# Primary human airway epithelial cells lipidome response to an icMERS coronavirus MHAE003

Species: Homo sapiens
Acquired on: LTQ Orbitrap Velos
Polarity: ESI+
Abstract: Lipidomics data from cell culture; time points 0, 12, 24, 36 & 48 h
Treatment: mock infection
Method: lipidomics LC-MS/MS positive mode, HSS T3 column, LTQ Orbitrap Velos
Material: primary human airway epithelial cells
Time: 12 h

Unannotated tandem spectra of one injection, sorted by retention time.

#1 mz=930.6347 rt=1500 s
strong (>30%): 310.0643 335.4016 441.4646 913.8743
medium (5-30%): 235.2359 279.2250 323.3372 336.1334 439.7101 485.6606 529.6987 605.6720 817.9430 818.9825 913.0035
weak (<5%): 617.6925 911.9048

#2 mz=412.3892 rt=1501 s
strong (>30%): 357.2884 395.4788
medium (5-30%): 271.1591 283.3546 287.3486 291.3651 329.4053 367.3828 368.4474 371.4370 396.3466
weak (<5%): 298.2302 369.4038 385.4753

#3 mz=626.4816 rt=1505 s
strong (>30%): 609.5864
medium (5-30%): 283.3075 514.5529

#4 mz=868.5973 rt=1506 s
strong (>30%): 227.2654 851.8195
medium (5-30%): 309.3707 487.5005 644.6694 755.8339 756.8293 781.8356 851.0571
weak (<5%): 199.2341

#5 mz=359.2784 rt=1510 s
strong (>30%): 158.1673 341.3952
medium (5-30%): 128.1374 135.0868 149.1251 159.1161 163.2021 177.0236 203.2302 205.1432 229.2792 233.2004 247.2456 249.2497 257.3088 273.3186 303.3247 313.3493 315.3300 342.3089
weak (<5%): 121.1423 165.2165 201.2100 289.2925

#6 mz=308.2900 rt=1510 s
strong (>30%): 132.9981 138.1348 138.9521 139.9534 154.1290 165.2044 191.1811 195.2491 250.2340 251.2881

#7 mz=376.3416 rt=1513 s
strong (>30%): 131.0734
medium (5-30%): 83.0837 97.1308 113.0456 358.3742 359.3787
weak (<5%): 111.0903

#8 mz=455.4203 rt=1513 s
strong (>30%): 140.1732
medium (5-30%): 140.8206 399.4388

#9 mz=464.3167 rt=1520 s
strong (>30%): 421.4245 445.5121 446.5056
medium (5-30%): 389.4249 407.4995 408.4896 419.5132 427.4724 447.3874
weak (<5%): 151.1802 422.4119 428.4908 429.4676

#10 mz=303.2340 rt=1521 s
strong (>30%): 191.2381 233.2594
medium (5-30%): 135.1060 149.1044 163.2089 175.2014 177.1469 189.1883 201.2571 203.2178 205.2454 219.2305 245.2717 247.2903
weak (<5%): 218.0211

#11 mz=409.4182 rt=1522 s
strong (>30%): 140.1867 391.4712
medium (5-30%): 149.0694 287.2757 335.4153 353.3366 392.4297
weak (<5%): 351.4239

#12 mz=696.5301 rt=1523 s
strong (>30%): 309.2789
medium (5-30%): 133.0858 310.2823

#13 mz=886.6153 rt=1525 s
strong (>30%): 310.1498 441.4835 773.9304 869.8724
medium (5-30%): 235.2722 397.4786 485.4142 529.6771 701.9486 773.0770 774.8827 799.0017 799.8019 825.9092 868.1952 869.0129
weak (<5%): 323.3581 411.4518 826.8864 854.8870

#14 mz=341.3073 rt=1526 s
strong (>30%): 95.1228 115.1052 123.0731 153.1905 219.0942 305.3484 309.3625
medium (5-30%): 111.0779 135.0495 149.1083 179.0603 215.1293 310.3431

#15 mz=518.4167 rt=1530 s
strong (>30%): 406.4461
medium (5-30%): 441.4232 473.4796 500.5843 501.5811
weak (<5%): 138.1699 459.5114

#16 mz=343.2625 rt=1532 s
strong (>30%): 189.1931 287.3170
medium (5-30%): 149.1751 231.2138 259.3107 285.3561 288.3339
weak (<5%): 190.0061

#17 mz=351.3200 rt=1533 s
strong (>30%): 123.1522 137.1449 165.1774 189.1978 225.2833 267.3348 295.1036 310.3291 334.3133
medium (5-30%): 125.1495 139.1576 141.1681 211.2593 240.2379 249.3124 277.3381 316.0879

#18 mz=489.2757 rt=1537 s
strong (>30%): 433.3010
medium (5-30%): 359.2423 415.3251 471.4343
weak (<5%): 433.9806

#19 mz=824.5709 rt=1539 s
strong (>30%): 171.1987 807.8090
medium (5-30%): 199.2472 359.4305 431.4188 487.4993 531.5330 806.8442
weak (<5%): 765.7870

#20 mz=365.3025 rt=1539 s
strong (>30%): 97.1076 123.1637 151.1877 253.2867 309.2473 319.3901 346.4015
medium (5-30%): 95.1144 135.1521 137.0052 149.1507 163.1992 177.1548 191.2253 221.2484 225.2466 239.3016 263.2950 265.2977 281.3406 305.2693 306.1849 309.8734 330.4094 337.3531

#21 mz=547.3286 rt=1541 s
strong (>30%): 487.4709 528.5994 529.6140
medium (5-30%): 434.5324 435.5044 473.5512 486.4702 488.4801 489.5481 491.5044 501.6104 503.5190 510.6199 511.6601 530.6387 535.5439
weak (<5%): 433.4892 485.5720 500.5990 515.6940 538.3414

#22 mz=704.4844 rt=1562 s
strong (>30%): 184.1395
medium (5-30%): 591.6597 592.6155 685.7458 686.7195 687.6550
weak (<5%): 646.7744 647.8984

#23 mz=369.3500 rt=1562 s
strong (>30%): 313.3575
medium (5-30%): 243.2741 267.3282 281.3256 295.2527 299.3667 350.6637
weak (<5%): 253.2538

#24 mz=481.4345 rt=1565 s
strong (>30%): 425.4497 462.5648 463.5349
medium (5-30%): 368.3846 421.5093 423.4912 435.5037 445.5471 448.5508 464.4900
weak (<5%): 229.2632 359.4152 377.4473 397.4846

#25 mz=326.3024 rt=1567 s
strong (>30%): 205.2284 251.1898 271.3233 286.1439
medium (5-30%): 127.1627 133.1503 137.1768 165.1992 270.3327 272.0877 293.3459

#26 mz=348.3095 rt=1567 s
strong (>30%): 95.0857 97.1003 106.9112 109.1010 122.0963 123.0801 123.1163 136.0607 151.1129 165.0903 165.1645 166.0937 184.1667 330.2784 330.3165
medium (5-30%): 99.0034 100.0795 135.1179 137.0965 154.1186 192.1094 203.1458 222.1799 236.1800 245.9401 270.7423 277.2946 295.3292

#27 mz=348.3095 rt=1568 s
strong (>30%): 151.1458 152.1323 292.3327 331.3532
medium (5-30%): 107.0873 110.0837 123.0889 133.1555 136.0724 138.1408 149.1432 165.0969 175.1756 176.1574 192.2306 196.1837 248.2822 267.2112 285.2937 288.3369 293.1349 303.3495 304.3145 306.3372 307.2432 316.3761 321.3817

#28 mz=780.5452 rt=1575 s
strong (>30%): 171.1976 227.2259 763.7266
medium (5-30%): 487.4463 762.9554
weak (<5%): 721.7144

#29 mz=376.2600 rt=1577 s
strong (>30%): 236.2942 293.3474 302.3324 357.4405 359.3527
medium (5-30%): 123.1515 131.1151 149.1720 208.2421 234.2410 245.2983 275.2571 303.1749 313.1507 316.3811 319.3884 330.6681 332.2390 334.3854 341.4079 346.6699

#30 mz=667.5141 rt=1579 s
strong (>30%): 496.3517 580.4092
medium (5-30%): 376.2573 440.2915 524.3472 543.3985 667.5167
weak (<5%): 140.1429

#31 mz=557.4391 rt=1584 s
strong (>30%): 557.4400
medium (5-30%): 403.3170 445.3151 542.4167
weak (<5%): 140.1066 210.1344 291.1924 311.2933 313.1196 322.2593 364.2574 429.3326 476.3821 485.3950 486.3542

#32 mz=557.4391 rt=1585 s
strong (>30%): 403.4460 445.4422 476.5362 539.5778 542.5524 548.4160
medium (5-30%): 313.3301 329.3507 364.3717 371.3369 413.4281 483.4930 485.5528 497.5989 501.1516 511.5198 512.5618 513.5087 514.5041 538.6206 540.5515 549.1089
weak (<5%): 291.3245 455.4459 493.5239 494.5074 521.5532

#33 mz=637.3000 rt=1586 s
strong (>30%): 184.0728 581.2406 637.3029
medium (5-30%): 496.3971 525.1787 577.4838
weak (<5%): 185.0763 524.3814

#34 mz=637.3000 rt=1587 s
strong (>30%): 581.4885
medium (5-30%): 184.1247 496.6630 524.6116 525.6254 577.7317 580.8612 618.8879 619.7139
weak (<5%): 505.7259 579.6511 591.7150 620.6259

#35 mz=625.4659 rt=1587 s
strong (>30%): 440.2902 496.3522
medium (5-30%): 291.1937 375.2506 376.2589 412.2952 524.3474 580.4097
weak (<5%): 356.2327

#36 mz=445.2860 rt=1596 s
strong (>30%): 389.2237 445.2862

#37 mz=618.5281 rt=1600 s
strong (>30%): 394.2789 506.4042 618.5297
medium (5-30%): 240.1563

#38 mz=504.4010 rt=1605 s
strong (>30%): 377.3507 392.4607 476.5537
medium (5-30%): 138.1521 251.1898 321.3612 361.2971 364.4137 378.3497 444.5197 448.4319 459.5197 485.5444 486.5703 487.5163
weak (<5%): 477.1869

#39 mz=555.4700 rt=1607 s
strong (>30%): 498.6730 499.5366 537.5937 538.5667
medium (5-30%): 411.4037 435.5327 443.4857 481.5867 491.8111 492.6566 495.5416 497.6003 509.5700 510.6032 517.4213 519.5656 520.5889 523.6567 536.7521 546.4505 547.1489
weak (<5%): 255.2625 327.3116 409.3734 473.4778 479.7006

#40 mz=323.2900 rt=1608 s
strong (>30%): 109.1264 137.1772 151.1239 165.1261 179.2259 247.2430 267.3256 281.3424 287.3267
medium (5-30%): 99.1301 113.1213 141.1789 155.1416 183.1753 211.2531 235.2950 239.2087 251.2753 280.3431

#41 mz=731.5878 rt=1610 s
strong (>30%): 533.4044 619.4653 731.5906
medium (5-30%): 184.0732 465.3414 577.4666 618.4802 645.5284

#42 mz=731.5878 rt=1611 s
strong (>30%): 619.6791
medium (5-30%): 533.6150 618.7643 645.7435
weak (<5%): 577.6802

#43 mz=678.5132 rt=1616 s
strong (>30%): 184.0730 678.5134
medium (5-30%): 517.4088 557.4769 566.3876 646.4875
weak (<5%): 470.4073 475.3981 501.4143 524.3899 534.3630 556.4695 573.4711 603.4681 631.5136 663.4905

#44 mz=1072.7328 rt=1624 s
strong (>30%): 227.2212 1055.9470
medium (5-30%): 271.2541 331.3583 337.3950 359.4025 987.8762 1054.7947
weak (<5%): 487.4574 531.6287 763.6876 829.6929

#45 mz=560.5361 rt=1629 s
strong (>30%): 140.1472 309.3575 336.3680 447.4906 542.6091 543.5661
medium (5-30%): 205.1827 337.3755 404.4613 405.4263 419.4379 422.3310 431.4919 449.6604 459.4570 475.5744 487.5467 497.4819 500.5992 502.5634 503.4955 514.4796 515.5414 518.2130 524.5049 525.5270 541.6776 544.6476

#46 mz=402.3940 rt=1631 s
strong (>30%): 384.4308
medium (5-30%): 204.1755 219.1325 247.1919 280.3484 301.2851 331.3780 374.4420 383.3817
weak (<5%): 327.3823 329.3025 332.2536

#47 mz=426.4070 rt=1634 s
strong (>30%): 370.4140 381.4500 409.4843
medium (5-30%): 283.3253 298.3188 313.3899 367.3914 393.6660 394.4862
weak (<5%): 239.2340 379.7634 382.4667 383.7314 389.2113 397.7884

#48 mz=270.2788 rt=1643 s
strong (>30%): 252.3075
medium (5-30%): 125.1321 142.0276 163.1357 206.2547 210.2571
weak (<5%): 97.1320 159.1438 227.1805

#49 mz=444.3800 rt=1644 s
strong (>30%): 149.0590 258.1583 311.2938 328.3148 372.2953 388.2029 426.3386
medium (5-30%): 94.9817 100.9094 109.1007 250.2332 257.0593 270.2787 276.1670 296.3241 336.7732 394.3755 417.5071 429.7698 429.8151

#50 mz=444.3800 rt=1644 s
strong (>30%): 426.5202 427.4254
medium (5-30%): 372.4418 380.7738 385.7279 425.5111
weak (<5%): 258.3248

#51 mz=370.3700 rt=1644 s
strong (>30%): 342.3629
medium (5-30%): 340.3568 341.3603 352.3564
